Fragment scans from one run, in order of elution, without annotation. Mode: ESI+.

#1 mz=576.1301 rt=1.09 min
minor	130.050, 224.034, 259.070, 265.094, 277.082, 293.051, 313.095, 358.064, 372.098
moderate	174.020, 192.034, 228.053, 237.027, 255.037, 272.044, 291.077, 309.143, 310.087, 339.090, 340.050, 383.084, 398.071, 416.085
major	210.042, 218.011, 236.023, 254.034, 287.103, 309.085, 327.100, 345.111, 371.091, 397.070, 415.081

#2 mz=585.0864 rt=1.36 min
minor	236.015, 255.039
moderate	105.033, 134.057, 192.031, 218.013, 225.031, 237.027, 272.041, 274.039, 287.095, 323.121, 326.055, 327.113, 339.092, 404.084, 405.075, 423.072
major	202.047, 224.030, 254.032, 383.084

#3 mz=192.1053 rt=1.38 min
minor	77.038, 91.057, 120.081
moderate	73.064, 89.037, 105.034, 107.050, 116.049, 117.054, 118.064, 119.047, 147.063, 163.058
major	144.044, 146.060, 162.054

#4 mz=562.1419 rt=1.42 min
minor	105.040, 119.066, 166.086, 170.095, 196.058, 202.048, 287.103, 288.104, 294.116, 297.110, 313.126, 332.139, 342.085, 343.094, 355.098, 382.099, 385.089, 385.142, 400.103, 401.102
moderate	118.065, 293.114, 296.106, 297.144, 312.127, 330.137, 331.135, 340.096, 381.091, 399.106
major	295.102, 311.125, 329.135, 339.093, 383.082, 384.086

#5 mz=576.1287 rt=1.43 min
minor	105.036, 211.048, 219.017, 229.058, 237.026, 256.030, 273.051, 295.104, 310.144, 328.106, 339.090, 346.116, 399.073, 417.084
moderate	174.022, 255.035, 287.100, 309.088, 309.141, 345.113, 353.081, 358.060, 371.090, 383.083, 398.076, 416.086
major	192.033, 210.045, 218.013, 228.055, 236.024, 254.033, 272.045, 327.103, 397.071, 415.082

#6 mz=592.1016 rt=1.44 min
minor	105.033, 130.050, 153.029, 202.047, 219.019, 225.008, 226.015, 234.979, 250.992, 265.114, 268.040, 270.043, 282.041, 310.041, 324.071, 325.004, 327.058, 329.049, 340.046, 341.061, 344.083, 367.053, 384.091
moderate	118.065, 208.005, 233.989, 286.049, 287.100, 296.059, 323.064, 328.054, 413.047
major	232.986, 325.062, 326.063, 343.073

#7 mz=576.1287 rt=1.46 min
minor	105.033, 130.052, 193.035, 211.048, 237.029, 238.024, 273.048, 287.099, 295.116, 310.143, 339.095, 346.113, 353.081, 372.096, 399.078
moderate	174.024, 255.037, 309.090, 309.142, 328.106, 358.058, 371.089, 383.083, 398.075, 416.085
major	192.033, 210.044, 218.013, 228.055, 236.023, 254.034, 272.043, 327.100, 345.113, 397.071, 415.081

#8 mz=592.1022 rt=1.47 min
minor	105.033, 130.048, 225.007, 226.016, 233.986, 250.998, 251.997, 266.048, 269.036, 308.021, 311.025, 330.048, 340.051, 344.075, 356.017, 369.055, 383.087, 412.032
moderate	118.065, 153.028, 208.007, 268.042, 286.054, 287.098, 310.039, 323.065, 324.066, 326.039, 326.062, 327.042, 328.050, 341.056, 413.047
major	232.986, 325.063, 343.073

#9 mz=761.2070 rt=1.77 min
minor	270.077, 281.071, 310.086, 553.182
moderate	232.986, 288.103, 309.082
major	287.100

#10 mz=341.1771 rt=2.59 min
minor	105.070, 133.094, 146.064, 147.066, 149.050, 159.026, 160.075, 163.057, 166.076, 230.095, 258.076, 264.087, 282.097
moderate	85.029, 95.048, 113.022, 121.063, 141.019, 144.104, 147.044, 165.073, 180.064
major	136.077, 164.071

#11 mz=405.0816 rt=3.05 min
minor	85.029, 93.070, 95.011, 95.049, 95.086, 99.078, 111.044, 113.021, 121.101, 133.100, 141.017, 149.097, 151.115, 155.061, 177.163, 186.064, 191.142, 229.147, 231.052
moderate	157.064, 209.154, 230.052
major	185.059, 229.050

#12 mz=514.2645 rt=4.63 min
moderate	123.115, 137.095, 137.131, 141.020, 142.939, 147.114, 149.024, 166.095, 189.131, 300.203, 323.186, 341.137, 342.262
major	165.091, 167.069

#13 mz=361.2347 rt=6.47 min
moderate	226.216, 227.227, 299.170
major	361.235

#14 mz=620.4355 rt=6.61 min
minor	89.062, 177.111, 186.963, 204.976, 245.934, 248.980, 269.935, 291.937, 292.924, 311.947, 329.955, 349.965, 354.954, 411.981, 457.005, 478.990, 539.942, 559.007, 602.018
moderate	233.189, 277.218, 289.943, 331.950, 351.958, 353.954, 393.970, 395.967, 413.975, 415.971, 457.983, 475.990, 541.007
major	455.987, 477.988, 540.005, 558.019

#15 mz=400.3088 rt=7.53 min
moderate	147.079
major	121.064, 133.085, 165.091, 171.137, 271.156, 400.314

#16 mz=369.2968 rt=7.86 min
moderate	324.331
major	369.298

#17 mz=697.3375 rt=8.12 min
minor	147.117, 239.046, 295.111, 394.092, 469.117, 527.188, 661.297, 677.297
moderate	337.024, 393.087, 526.185, 583.248, 639.313
major	525.180, 581.243, 582.246, 637.306, 638.310, 659.288, 660.292

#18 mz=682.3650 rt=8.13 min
moderate	295.113, 337.029, 338.032, 339.031, 394.092, 469.118, 525.185, 527.184, 584.249, 637.305, 640.324, 661.318, 662.315
major	393.088, 526.186, 581.243, 582.245, 583.253, 638.308, 639.312

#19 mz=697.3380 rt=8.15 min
minor	338.032
moderate	337.019, 393.085, 526.184, 583.251, 639.308
major	525.182, 581.244, 582.247, 637.308, 638.310, 659.287, 660.290

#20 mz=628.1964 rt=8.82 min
minor	123.040, 164.918, 224.066, 226.041, 227.038, 268.001, 287.004, 301.061, 303.018, 341.017, 342.025, 358.072, 360.030, 372.103, 430.087
moderate	73.047, 91.057, 167.056, 207.034, 266.998, 281.053, 286.011, 297.080, 300.064, 357.069, 359.030, 361.029, 371.103, 373.083, 429.092
major	223.064, 225.041, 285.010, 299.061, 355.070, 356.069

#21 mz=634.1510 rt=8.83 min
moderate	123.041, 197.082, 225.060, 286.012, 287.003, 300.061, 339.143, 357.071, 359.069
major	634.152

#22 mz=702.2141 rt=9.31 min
minor	193.084, 265.138, 339.033, 342.015, 361.233, 447.122
moderate	73.046, 123.043, 147.065, 149.045, 167.052, 181.084, 224.065, 225.045, 239.090, 266.999, 281.051, 286.007, 297.082, 300.062, 341.020, 357.068, 360.030, 361.028, 372.102, 429.087, 430.097, 431.090, 445.125
major	223.063, 285.010, 299.063, 355.069, 356.069, 359.027, 371.103

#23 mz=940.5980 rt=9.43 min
moderate	938.589
major	937.577, 940.602

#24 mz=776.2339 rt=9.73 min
minor	73.047, 224.065, 239.096, 286.012, 287.008, 342.020, 374.094, 415.038, 446.120, 503.110
moderate	149.044, 167.054, 225.043, 266.997, 281.050, 285.010, 297.085, 300.065, 301.061, 341.018, 357.068, 358.069, 360.029, 361.026, 372.103, 373.093, 430.090, 431.084, 445.122
major	223.064, 299.061, 355.070, 356.070, 359.028, 371.101, 429.089

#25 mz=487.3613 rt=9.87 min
moderate	95.086, 99.047, 123.040, 164.078, 209.071
major	487.360

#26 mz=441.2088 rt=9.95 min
major	89.059, 114.066, 121.062, 123.040, 133.087, 137.056, 147.082, 165.054, 179.069, 193.083, 197.080, 211.131, 233.187, 239.156, 255.123, 277.217, 311.148, 315.181, 325.123

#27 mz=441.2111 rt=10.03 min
major	121.066, 123.041, 123.081, 133.098, 137.093, 140.078, 165.091, 179.104, 197.080, 233.189, 235.130, 237.109, 315.182, 439.220

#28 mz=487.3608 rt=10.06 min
minor	277.216
moderate	123.081, 133.085, 181.082, 209.076, 209.120, 223.092, 233.187, 237.111
major	487.359

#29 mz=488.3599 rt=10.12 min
moderate	114.067, 123.040, 167.102, 181.088, 181.122, 233.190, 237.110
major	123.081, 133.084, 209.078, 488.362

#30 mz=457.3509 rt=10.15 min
moderate	109.100, 123.041, 137.097, 181.086, 191.069, 195.101, 197.077, 209.084, 223.099, 237.107
major	457.350

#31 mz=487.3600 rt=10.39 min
minor	121.064, 123.078, 233.188
moderate	114.065, 147.084, 165.092, 253.143, 485.346
major	487.363

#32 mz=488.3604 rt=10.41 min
moderate	123.084, 155.108, 165.090, 233.189, 471.334
major	121.063, 133.089, 488.366

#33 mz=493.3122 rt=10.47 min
minor	123.077, 491.337
moderate	123.118, 179.103, 193.123, 318.783, 365.154
major	493.314

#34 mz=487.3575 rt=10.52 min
minor	121.063, 123.042, 133.085, 147.084, 195.098, 359.210, 485.306
moderate	123.080, 277.213
major	487.360

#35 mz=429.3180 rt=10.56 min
moderate	427.259, 427.303
major	429.316

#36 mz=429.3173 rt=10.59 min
moderate	123.078, 163.112, 223.089, 427.279, 427.345
major	429.319

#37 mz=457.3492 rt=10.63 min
moderate	123.040, 133.085, 165.049, 179.067, 209.080, 253.109
major	457.350

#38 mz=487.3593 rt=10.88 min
minor	135.115, 233.185, 305.163
moderate	89.058, 123.081, 133.083, 197.116, 223.091
major	487.359

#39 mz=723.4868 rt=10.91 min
minor	383.136, 440.211, 497.275, 553.335, 609.399, 665.466, 687.438, 703.446
moderate	439.203, 496.270, 664.456
major	495.267, 551.328, 552.332, 607.391, 608.393, 663.454, 685.435, 686.440

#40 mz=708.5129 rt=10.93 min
minor	440.211, 497.277, 687.477
moderate	439.205, 496.269, 553.337, 609.400, 665.460, 708.512
major	495.267, 551.331, 552.336, 607.392, 608.395, 663.453, 664.458

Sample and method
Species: Homo sapiens
Instrument: maXis
Treatment: flash freeze
Material: urine
Study: Urine Storage Study 5.16.22
Accession: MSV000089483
